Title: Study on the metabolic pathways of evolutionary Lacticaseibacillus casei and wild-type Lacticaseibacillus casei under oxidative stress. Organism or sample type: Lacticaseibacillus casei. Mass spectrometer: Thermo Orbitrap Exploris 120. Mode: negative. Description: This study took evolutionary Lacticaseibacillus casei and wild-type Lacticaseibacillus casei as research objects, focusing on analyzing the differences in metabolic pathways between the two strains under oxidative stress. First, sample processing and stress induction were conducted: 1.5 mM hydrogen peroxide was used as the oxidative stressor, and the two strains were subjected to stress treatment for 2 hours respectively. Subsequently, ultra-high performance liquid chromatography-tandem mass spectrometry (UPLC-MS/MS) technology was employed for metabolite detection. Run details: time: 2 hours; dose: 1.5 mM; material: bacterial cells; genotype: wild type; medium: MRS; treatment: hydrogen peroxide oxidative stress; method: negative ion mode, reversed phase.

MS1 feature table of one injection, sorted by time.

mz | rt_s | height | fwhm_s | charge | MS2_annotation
383.100 | 39 | 2.0e7 | 2 | 1 |
119.035 | 39 | 1.4e7 | 3 | - |
113.024 | 39 | 1.1e7 | 4 | - | C5H5O3-
131.035 | 39 | 4.5e6 | 5 | - |
382.104 | 39 | 4.4e6 | 3 | - |
213.017 | 39 | 4.3e6 | 3 | - |
398.099 | 39 | 4.3e6 | 2 | - |
420.021 | 39 | 3.8e6 | 2 | - |
439.086 | 39 | 1.1e8 | 2 | 1 |
537.063 | 39 | 5.1e7 | 2 | 1 |
369.085 | 39 | 1.8e7 | 2 | 1 |
353.090 | 39 | 1.6e7 | 2 | 1 |
368.088 | 39 | 4.9e6 | 2 | - |
352.093 | 39 | 4.7e6 | 3 | - |
367.105 | 39 | 3.6e6 | 3 | - |
338.078 | 39 | 3.5e6 | 2 | - |
377.086 | 40 | 3.0e7 | 2 | 1 |
135.030 | 40 | 2.1e7 | 3 | 1 |
339.074 | 40 | 1.3e7 | 2 | 1 |
278.011 | 40 | 1.0e7 | 2 | - | C5H13NO8PS-
635.040 | 40 | 7.1e6 | 2 | 1 |
402.011 | 40 | 5.3e6 | 2 | - |
195.992 | 40 | 5.0e6 | 3 | - |
304.034 | 40 | 4.8e6 | 2 | - |
233.007 | 40 | 4.5e6 | 2 | - |
397.080 | 40 | 4.4e6 | 2 | - |
180.034 | 40 | 3.7e6 | 3 | - |
226.003 | 40 | 3.6e6 | 3 | - |
132.946 | 40 | 1.3e7 | 3 | - |
657.022 | 40 | 4.8e6 | 2 | - |
94.981 | 40 | 3.9e6 | 3 | - |
134.943 | 40 | 3.9e6 | 3 | - |
387.115 | 40 | 7.2e6 | 3 | 1 |
559.045 | 40 | 3.9e6 | 2 | 1 |
194.938 | 40 | 9.2e6 | 3 | - |
245.043 | 40 | 6.8e6 | 5 | - | C6H14O8P-
210.008 | 40 | 3.8e6 | 2 | - |
149.009 | 41 | 1.1e7 | 2 | 1 | Tartaric acid, C4H6O6 [M-H]-
195.811 | 41 | 4.3e6 | 1 | - |
163.025 | 41 | 4.3e6 | 4 | - |
197.808 | 41 | 4.3e6 | 1 | - |
372.083 | 41 | 3.5e6 | 1 | - |
105.019 | 41 | 2.9e7 | 2 | 1 |
149.046 | 41 | 1.3e7 | 2 | 1 |
323.029 | 41 | 1.2e7 | 2 | 1 |
421.007 | 41 | 5.2e6 | 1 | 1 |
216.919 | 41 | 4.4e6 | 2 | - |
181.018 | 41 | 3.4e6 | 2 | - |
202.996 | 41 | 3.4e6 | 1 | - |
207.015 | 42 | 1.9e7 | 3 | 1 |
274.105 | 42 | 1.2e7 | 2 | 1 | C10H16N3O6-
420.023 | 42 | 5.1e6 | 1 | - |
444.034 | 42 | 4.2e6 | 1 | - |
322.045 | 42 | 1.7e7 | 2 | 1 |
346.056 | 42 | 1.4e7 | 2 | 1 | C10H13N5O7P-
216.099 | 42 | 4.3e6 | 2 | - | C8H14N3O4-
260.089 | 42 | 4.0e6 | 2 | 1 | C9H14N3O6-
193.036 | 42 | 3.0e7 | 2 | 1 | C6H9O7-
75.009 | 42 | 8.1e6 | 3 | - |
362.051 | 42 | 5.7e6 | 2 | 1 |
231.099 | 42 | 5.0e6 | 2 | - | C9H15N2O5-
242.079 | 42 | 4.5e6 | 2 | - |
572.233 | 42 | 3.5e6 | 2 | 1 |
171.041 | 42 | 3.5e6 | 2 | - |
217.083 | 42 | 3.4e6 | 2 | - |
133.014 | 43 | 3.7e7 | 3 | 1 | Malic acid, C4H6O5 [M-H]-
278.125 | 43 | 8.7e6 | 2 | 1 | C11H20NO7-
185.057 | 43 | 5.4e6 | 3 | 1 | C7H9N2O4-
215.068 | 43 | 4.9e6 | 2 | 1 | C8H11N2O5-
101.024 | 43 | 6.0e6 | 2 | - |
87.009 | 43 | 5.9e6 | 8 | - |
98.956 | 43 | 4.1e6 | 2 | - |
112.986 | 44 | 3.5e6 | 3 | - |
87.009 | 44 | 5.8e6 | 3 | - |
71.014 | 44 | 5.3e6 | 3 | - |
96.960 | 45 | 2.0e8 | 2 | - |
103.004 | 45 | 3.6e6 | 3 | - |
277.033 | 45 | 3.6e7 | 4 | 1 | C6H14O10P-
216.919 | 45 | 1.2e7 | 3 | - |
164.948 | 45 | 3.5e6 | 4 | - |
78.959 | 45 | 1.0e7 | 4 | - |
101.024 | 45 | 6.7e6 | 6 | - |
96.970 | 45 | 8.4e7 | 3 | 1 |
194.937 | 45 | 1.1e7 | 4 | - |
277.024 | 45 | 9.0e6 | 4 | 1 |
439.075 | 45 | 4.3e6 | 4 | - |
232.884 | 46 | 5.3e6 | 5 | - |
96.960 | 47 | 3.0e8 | 5 | 1 |
194.928 | 47 | 2.5e7 | 4 | - |
216.910 | 47 | 2.0e7 | 5 | - |
191.020 | 48 | 4.8e8 | 6 | 1 |
111.009 | 48 | 2.8e7 | 6 | 1 | C5H3O3-
288.987 | 48 | 1.9e7 | 4 | 1 | C6H9O11S-
310.969 | 48 | 1.1e7 | 5 | 1 |
173.009 | 48 | 7.3e6 | 7 | - | C6H5O6-
113.024 | 48 | 4.4e6 | 3 | - |
98.956 | 48 | 1.0e7 | 1 | - |
240.019 | 48 | 8.6e6 | 6 | 1 | C6H10NO7S-
420.995 | 49 | 4.7e6 | 3 | 1 |
515.056 | 49 | 3.6e6 | 3 | 1 |
323.029 | 49 | 1.8e7 | 3 | 1 |
78.959 | 50 | 4.7e6 | 2 | - |
89.024 | 50 | 8.2e7 | 1 | - |
119.035 | 50 | 4.5e6 | 4 | - |
96.970 | 51 | 3.6e7 | 2 | - |
87.009 | 51 | 6.1e6 | 3 | - |
89.024 | 51 | 2.3e8 | 1 | - |
269.088 | 52 | 2.7e7 | 4 | 1 | C9H17O9-
201.038 | 52 | 4.2e6 | 3 | 1 |
75.009 | 52 | 4.1e6 | 2 | - |
208.974 | 52 | 3.9e6 | 3 | - |
87.009 | 53 | 6.3e6 | 2 | - |
75.009 | 53 | 4.9e6 | 2 | - |
78.959 | 53 | 3.4e6 | 2 | - |
128.035 | 55 | 1.2e7 | 4 | - | C5H6NO3-
87.009 | 55 | 5.5e6 | 2 | - |
103.004 | 55 | 1.0e7 | 3 | 1 |
322.045 | 55 | 1.6e7 | 2 | 1 |
242.078 | 56 | 4.1e6 | 1 | - |
346.056 | 56 | 2.1e7 | 3 | 1 |
89.024 | 56 | 4.1e8 | 1 | - |
362.051 | 56 | 3.0e7 | 3 | 1 |
305.018 | 56 | 2.1e7 | 2 | 1 |
460.017 | 56 | 4.8e6 | 3 | - |
185.057 | 56 | 3.6e6 | 3 | - |
323.029 | 57 | 4.5e7 | 2 | 1 |
91.029 | 57 | 5.3e6 | 1 | - |
421.000 | 57 | 4.9e6 | 3 | - |
119.035 | 57 | 4.5e6 | 3 | - |
189.004 | 57 | 4.2e6 | 4 | - | C6H5O7-
515.056 | 57 | 1.1e8 | 2 | 1 |
554.078 | 57 | 6.1e7 | 2 | 1 |
538.083 | 57 | 4.9e7 | 2 | 1 |
497.045 | 57 | 2.0e7 | 2 | 1 |
670.092 | 57 | 5.2e6 | 1 | - |
629.054 | 57 | 4.7e6 | 1 | - |
147.030 | 57 | 3.9e6 | 2 | - | C5H7O5-
647.065 | 57 | 3.6e6 | 1 | - |
191.020 | 57 | 2.9e9 | 2 | 1 |
111.009 | 57 | 1.8e8 | 2 | 1 |
173.009 | 57 | 4.2e7 | 2 | 1 | C6H5O6-
87.009 | 57 | 1.5e7 | 4 | - |
129.019 | 57 | 1.1e7 | 2 | 1 |
686.087 | 57 | 5.2e6 | 2 | - |
444.023 | 57 | 3.8e6 | 3 | - |
89.024 | 58 | 1.1e9 | 2 | 1 |
85.030 | 58 | 5.1e6 | 2 | - | C4H5O2-
130.999 | 58 | 3.6e6 | 2 | - |
288.987 | 58 | 1.1e7 | 3 | - |
405.029 | 58 | 1.3e7 | 3 | 1 | C18H13O9S-
435.958 | 58 | 5.9e6 | 3 | 1 |
536.068 | 58 | 7.4e6 | 2 | 1 |
75.009 | 59 | 4.8e6 | 5 | - |
342.044 | 59 | 4.9e6 | 2 | 1 |
128.035 | 59 | 4.3e8 | 2 | 1 | C5H6NO3-
257.078 | 59 | 2.7e7 | 2 | 1 | C10H13N2O6-
279.060 | 59 | 1.0e7 | 2 | 1 | C10H12N2NaO6-
473.083 | 59 | 5.3e6 | 3 | 1 |
96.960 | 60 | 3.1e7 | 5 | - |
308.099 | 60 | 2.9e7 | 2 | 1 |
96.970 | 60 | 1.3e7 | 4 | - |
226.012 | 60 | 8.7e6 | 2 | 1 |
372.105 | 60 | 5.3e7 | 2 | 1 |
133.051 | 60 | 4.4e7 | 2 | 1 |
377.120 | 60 | 4.4e6 | 2 | 1 |
341.040 | 60 | 4.2e6 | 2 | - |
341.029 | 60 | 3.8e6 | 2 | 1 |
279.039 | 61 | 6.2e6 | 2 | 1 |
89.024 | 61 | 2.4e8 | 6 | 1 |
243.062 | 61 | 2.2e7 | 2 | 1 |
289.068 | 61 | 9.1e6 | 2 | 1 |
116.035 | 61 | 6.6e6 | 2 | 1 | C4H6NO3-
75.009 | 61 | 4.3e6 | 1 | - |
87.009 | 61 | 7.5e6 | 6 | - | C3H3O3-
333.094 | 61 | 5.6e6 | 3 | 1 | C12H17N2O9-
344.040 | 62 | 3.9e7 | 4 | 1 |
177.041 | 62 | 6.2e6 | 6 | - |
342.119 | 62 | 5.7e6 | 4 | 1 | C15H20NO8-
101.024 | 62 | 4.6e6 | 6 | - |
346.056 | 63 | 1.1e7 | 3 | 1 | C10H13N5O7P-
321.049 | 63 | 4.6e6 | 5 | 1 | Thymidine 5'-monophosphate, C10H15N2O8P [M-H]-
75.009 | 63 | 4.7e6 | 4 | - |
90.028 | 63 | 7.2e6 | 9 | - |
188.057 | 63 | 6.7e6 | 3 | 1 | N-acetyl-dl-glutamic acid, C7H11NO5 [M-H]-
540.172 | 64 | 6.4e6 | 2 | 1 | C18H31N5O12P-
428.179 | 64 | 5.2e6 | 2 | 1 | C17H26N5O8-
245.115 | 64 | 5.1e6 | 2 | 1 | C10H17N2O5-
180.067 | 64 | 2.9e7 | 2 | 1 |
229.083 | 64 | 1.2e7 | 2 | 1 |
383.123 | 64 | 3.8e6 | 2 | 1 |
199.073 | 65 | 1.0e7 | 2 | 1 |
572.233 | 65 | 6.8e6 | 2 | 1 | C22H34N7O11-
687.260 | 65 | 4.6e6 | 3 | 1 |
96.960 | 65 | 1.6e7 | 3 | - |
173.009 | 65 | 1.3e7 | 5 | 1 | C6H5O6-
314.100 | 65 | 4.0e6 | 3 | 1 | C12H16N3O7-
257.078 | 65 | 2.7e7 | 3 | 1 | C10H13N2O6-
313.152 | 65 | 4.9e6 | 3 | 1 | C13H21N4O5-
96.970 | 66 | 8.0e6 | 3 | - |
219.078 | 66 | 5.1e6 | 2 | 1 | C11H11N2O3-
362.051 | 67 | 1.5e7 | 3 | 1 |
575.232 | 67 | 7.0e6 | 2 | 1 | C22H35N6O12-
488.200 | 67 | 6.4e6 | 2 | 1 | C19H30N5O10-
292.140 | 67 | 3.0e7 | 2 | 1 |
241.083 | 67 | 2.3e7 | 2 | 1 | C10H13N2O5-
202.109 | 67 | 4.8e6 | 2 | - |
117.019 | 67 | 1.0e8 | 1 | 1 | C4H5O4-
282.085 | 67 | 3.0e7 | 2 | 1 |
173.093 | 67 | 1.4e7 | 2 | 1 |
73.029 | 67 | 5.3e6 | 1 | - |
191.016 | 67 | 4.4e6 | 2 | 1 |
118.023 | 67 | 4.1e6 | 1 | - |
147.030 | 68 | 9.2e6 | 3 | 1 | C5H7O5-
400.111 | 68 | 7.7e6 | 2 | 1 |
550.166 | 68 | 4.2e6 | 2 | 1 |
441.174 | 68 | 3.4e6 | 1 | 1 |
117.019 | 68 | 2.1e8 | 2 | 1 | C4H5O4-
267.074 | 68 | 9.2e7 | 3 | 1 | C10H11N4O5-
73.029 | 68 | 1.2e7 | 2 | 1 |
535.155 | 68 | 7.7e6 | 2 | 1 | C20H23N8O10-
99.009 | 68 | 3.7e6 | 3 | - |
385.100 | 68 | 1.6e7 | 2 | 1 | C14H17N4O9-
303.050 | 68 | 4.2e6 | 2 | 1 |
147.066 | 69 | 5.8e6 | 2 | 1 | C6H11O4-
96.960 | 69 | 1.4e7 | 8 | - |
177.041 | 69 | 5.7e6 | 4 | - |
87.009 | 70 | 7.2e6 | 3 | - | C3H3O3-
130.051 | 70 | 6.9e6 | 3 | 1 |
244.130 | 70 | 4.2e6 | 2 | 1 | C10H18N3O4-
231.099 | 70 | 4.0e6 | 3 | 1 |
245.114 | 70 | 8.5e6 | 2 | 1 | C10H17N2O5-
130.087 | 70 | 6.2e6 | 1 | - | C6H12NO2-
292.140 | 71 | 6.8e7 | 3 | 1 |
199.073 | 71 | 1.8e7 | 3 | - | C8H11N2O4-
202.109 | 71 | 1.2e7 | 3 | 1 | C9H16NO4-
585.288 | 71 | 6.6e6 | 2 | 1 |
101.024 | 71 | 4.2e6 | 2 | - |
111.009 | 71 | 8.4e6 | 3 | - | C5H3O3-
301.152 | 71 | 4.3e6 | 3 | 1 | C12H21N4O5-
207.051 | 71 | 4.2e6 | 80 | - | C7H11O7-
89.024 | 72 | 1.1e8 | 2 | - |
259.130 | 72 | 4.5e7 | 2 | 1 | C11H19N2O5-
130.087 | 72 | 9.6e6 | 4 | 1 | C6H12NO2-
328.117 | 72 | 7.7e6 | 4 | 1 |
276.018 | 72 | 6.2e6 | 4 | 1 |
205.035 | 72 | 1.0e7 | 3 | 1 | 2-methylcitrate, C7H10O7 [M-H]-
215.033 | 72 | 8.2e6 | 3 | 1 |
188.093 | 72 | 4.2e6 | 2 | 1 | C8H14NO4-
75.009 | 72 | 3.9e6 | 3 | - |
111.009 | 73 | 6.6e6 | 2 | - | C5H3O3-
85.029 | 73 | 3.6e6 | 1 | - |
129.019 | 73 | 1.3e7 | 3 | 1 |
173.009 | 73 | 9.4e6 | 4 | 1 | C6H5O6-
89.024 | 74 | 9.7e7 | 5 | - |
161.046 | 74 | 2.1e7 | 3 | 1 |
87.009 | 75 | 6.3e6 | 63 | - | C3H3O3-
117.019 | 75 | 6.2e6 | 6 | - | C4H5O4-
235.073 | 75 | 3.6e6 | 3 | 1 | C11H11N2O4-
96.970 | 76 | 6.4e6 | 4 | - |
201.125 | 76 | 3.6e6 | 3 | 1 | C9H17N2O3-
213.125 | 76 | 3.7e6 | 3 | 1 | C10H17N2O3-
75.009 | 77 | 4.1e6 | 3 | - |
386.121 | 77 | 3.6e6 | 4 | 1 | C15H20N3O9-
259.130 | 78 | 9.0e6 | 3 | 1 | C11H19N2O5-
89.024 | 79 | 8.3e7 | 4 | - |
301.152 | 80 | 3.4e6 | 3 | 1 | C12H21N4O5-
187.109 | 80 | 1.1e7 | 3 | 1 |
219.078 | 81 | 1.3e7 | 3 | 1 | C11H11N2O3-
96.960 | 81 | 9.4e6 | 15 | - |
188.093 | 81 | 4.6e6 | 4 | 1 | C8H14NO4-
101.024 | 81 | 3.4e6 | 8 | - |
75.009 | 81 | 4.5e6 | 5 | - |
89.024 | 82 | 7.7e7 | 4 | - |
252.147 | 82 | 6.6e6 | 4 | 1 | C11H18N5O2-
96.970 | 84 | 4.8e6 | 3 | - |
315.168 | 85 | 4.0e6 | 3 | 1 | C13H23N4O5-
96.970 | 87 | 4.1e6 | 2 | - |
103.040 | 88 | 4.5e6 | 3 | 1 | C4H7O3-
89.024 | 88 | 6.7e7 | 7 | - |
75.009 | 88 | 3.9e6 | 2 | - |
211.073 | 90 | 1.5e7 | 4 | 1 | C9H11N2O4-
541.227 | 90 | 4.1e6 | 8 | 1 | C22H33N6O10-
471.221 | 91 | 3.4e6 | 4 | 1 | C19H31N6O8-
75.009 | 92 | 4.2e6 | 5 | - |
89.024 | 92 | 6.1e7 | 4 | - |
237.088 | 93 | 5.8e6 | 3 | 1 |
75.009 | 94 | 3.8e6 | 3 | - |
96.960 | 95 | 6.0e6 | 2 | - |
129.019 | 95 | 3.4e6 | 6 | 1 |
244.130 | 96 | 6.8e6 | 3 | 1 | C10H18N3O4-
147.066 | 97 | 7.0e6 | 2 | - |
89.024 | 98 | 5.5e7 | 6 | - |
96.960 | 99 | 5.4e6 | 14 | - |
529.227 | 103 | 5.4e6 | 5 | 1 | C21H33N6O10-
75.009 | 103 | 4.0e6 | 6 | - |
89.024 | 103 | 5.0e7 | 4 | - |
215.140 | 104 | 3.7e6 | 3 | 1 |
75.009 | 106 | 4.0e6 | 4 | - |
89.024 | 107 | 4.7e7 | 3 | - |
89.024 | 110 | 4.6e7 | 5 | - |
75.009 | 112 | 3.7e6 | 5 | - |
96.960 | 112 | 3.6e6 | 4 | - |
89.024 | 115 | 4.2e7 | 2 | - |
75.009 | 118 | 3.7e6 | 1 | - |
75.009 | 119 | 3.7e6 | 2 | - |
160.842 | 120 | 3.3e6 | 28 | 1 |
89.024 | 124 | 4.1e7 | 4 | - |
330.167 | 124 | 5.3e6 | 2 | 1 |
318.167 | 124 | 5.7e6 | 3 | 1 | C13H24N3O6-
236.093 | 124 | 3.4e6 | 5 | 1 | C12H14NO4-
326.125 | 125 | 2.4e7 | 5 | 1 |
191.020 | 125 | 1.0e7 | 5 | 1 | Citric acid, C6H8O7 [M-H]-
429.076 | 125 | 6.6e6 | 5 | 1 |
388.173 | 125 | 4.7e6 | 3 | 1 | C16H26N3O8-
164.072 | 125 | 1.2e7 | 4 | 1 | C9H10NO2-
374.087 | 125 | 5.2e6 | 4 | 1 |
215.033 | 125 | 5.1e6 | 6 | - |
270.146 | 125 | 3.4e6 | 8 | - |
429.210 | 126 | 1.1e7 | 3 | 1 |
225.088 | 127 | 5.0e6 | 4 | 1 | C10H13N2O4-
310.002 | 127 | 4.6e6 | 7 | - |
75.009 | 127 | 3.9e6 | 2 | - |
89.024 | 128 | 4.0e7 | 6 | - |
75.009 | 130 | 3.8e6 | 9 | - |
89.024 | 132 | 3.9e7 | 6 | - |
89.024 | 140 | 3.6e7 | 3 | - |
75.009 | 142 | 3.6e6 | 2 | - |
89.024 | 142 | 3.4e7 | 4 | - |
75.009 | 145 | 3.6e6 | 3 | - |
89.024 | 145 | 3.4e7 | 6 | - |
315.168 | 147 | 3.7e6 | 4 | 1 | C13H23N4O5-
75.009 | 148 | 3.6e6 | 7 | - |
187.109 | 149 | 1.2e7 | 4 | 1 | C8H15N2O3-
258.146 | 152 | 5.0e6 | 4 | 1 | C11H20N3O4-
88.988 | 154 | 6.3e6 | 51 | - |
342.167 | 156 | 5.0e6 | 5 | 1 | C15H24N3O6-
87.009 | 157 | 5.4e6 | 2 | - | C3H3O3-
75.009 | 157 | 3.8e6 | 6 | - |
225.088 | 157 | 2.3e7 | 5 | 1 | C10H13N2O4-
213.088 | 158 | 4.0e6 | 4 | 1 | C9H13N2O4-
89.024 | 158 | 3.3e7 | 6 | 1 | C3H5O3-
341.183 | 162 | 6.6e6 | 4 | 1 | C15H25N4O5-
89.024 | 164 | 3.2e7 | 3 | - |
75.009 | 164 | 3.6e6 | 3 | - |
288.157 | 164 | 3.9e6 | 3 | 1 | C12H22N3O5-
218.104 | 165 | 5.9e6 | 3 | 1 | pantothenic acid, C9H17NO5 [M-H]-
75.009 | 166 | 3.7e6 | 4 | - |
878.349 | 167 | 3.7e6 | 2 | 2 |
187.109 | 168 | 2.7e7 | 3 | 1 |
89.024 | 170 | 3.1e7 | 12 | - | C3H5O3-
845.273 | 170 | 5.2e6 | 2 | 1 |
694.317 | 171 | 5.5e6 | 3 | 1 |
357.178 | 171 | 1.6e7 | 4 | 1 | C15H25N4O6-
699.344 | 172 | 3.5e6 | 2 | 1 |
227.140 | 172 | 3.8e6 | 2 | 1 | C11H19N2O3-
330.167 | 173 | 5.3e6 | 2 | 1 |
353.147 | 173 | 4.0e6 | 2 | 1 | C15H21N4O6-
499.253 | 173 | 3.4e6 | 2 | 1 | C21H35N6O8-
716.810 | 173 | 4.4e6 | 2 | 2 |
475.205 | 174 | 6.3e6 | 2 | 1 | C19H31N4O10-
627.275 | 174 | 8.7e6 | 2 | 1 |
610.285 | 174 | 3.4e6 | 5 | 1 | C26H40N7O10-
497.201 | 175 | 1.2e7 | 2 | 1 | C20H29N6O9-
469.242 | 175 | 4.0e6 | 2 | 1 | C20H33N6O7-
736.290 | 175 | 3.5e6 | 2 | 1 |
329.183 | 175 | 8.7e6 | 2 | 1 | C14H25N4O5-
524.248 | 176 | 8.8e6 | 2 | 1 | C22H34N7O8-
444.210 | 176 | 7.1e6 | 3 | 1 | C18H30N5O8-
277.120 | 176 | 4.9e6 | 2 | 1 |
770.297 | 176 | 5.7e6 | 3 | 1 |
454.195 | 176 | 6.6e6 | 2 | 1 | C19H28N5O8-
580.311 | 177 | 6.4e6 | 2 | 1 | C26H42N7O8-
865.371 | 177 | 4.2e6 | 2 | 1 |
412.220 | 177 | 1.8e7 | 2 | 1 | C18H30N5O6-
618.672 | 178 | 1.0e7 | 2 | 2 |
342.167 | 178 | 7.0e6 | 2 | 1 |
808.349 | 178 | 4.8e6 | 2 | 1 |
244.130 | 179 | 4.4e6 | 2 | 1 |
229.156 | 179 | 1.0e7 | 2 | 1 | C11H21N2O3-
517.215 | 179 | 6.4e6 | 1 | 1 |
677.339 | 179 | 4.1e6 | 2 | 1 |
89.024 | 179 | 2.9e7 | 1 | - | C3H5O3-
245.114 | 180 | 4.5e6 | 2 | 1 | C10H17N2O5-
328.152 | 180 | 4.8e6 | 2 | 1 | C14H22N3O6-
517.228 | 181 | 4.3e6 | 1 | 1 | C20H33N6O10-
274.141 | 181 | 4.0e6 | 2 | 1 | C11H20N3O5-
440.252 | 181 | 3.5e6 | 3 | 1 | C20H34N5O6-
428.215 | 181 | 3.4e6 | 2 | 1 | C18H30N5O7-
550.216 | 181 | 1.2e7 | 2 | 1 |
673.270 | 181 | 1.1e7 | 2 | 1 | C27H41N6O14-
469.242 | 182 | 6.3e6 | 2 | 1 |
601.267 | 182 | 4.0e6 | 3 | 1 |
527.248 | 183 | 1.0e7 | 2 | 1 | C22H35N6O9-
781.422 | 183 | 5.0e6 | 2 | 1 |
616.311 | 183 | 4.9e6 | 3 | 1 |
89.024 | 183 | 3.0e7 | 6 | - | C3H5O3-
600.264 | 183 | 5.9e6 | 3 | - |
486.221 | 183 | 4.6e7 | 3 | 1 | C20H32N5O9-
442.231 | 183 | 9.4e6 | 3 | 1 | C19H32N5O7-
909.375 | 183 | 4.3e6 | 2 | 2 |
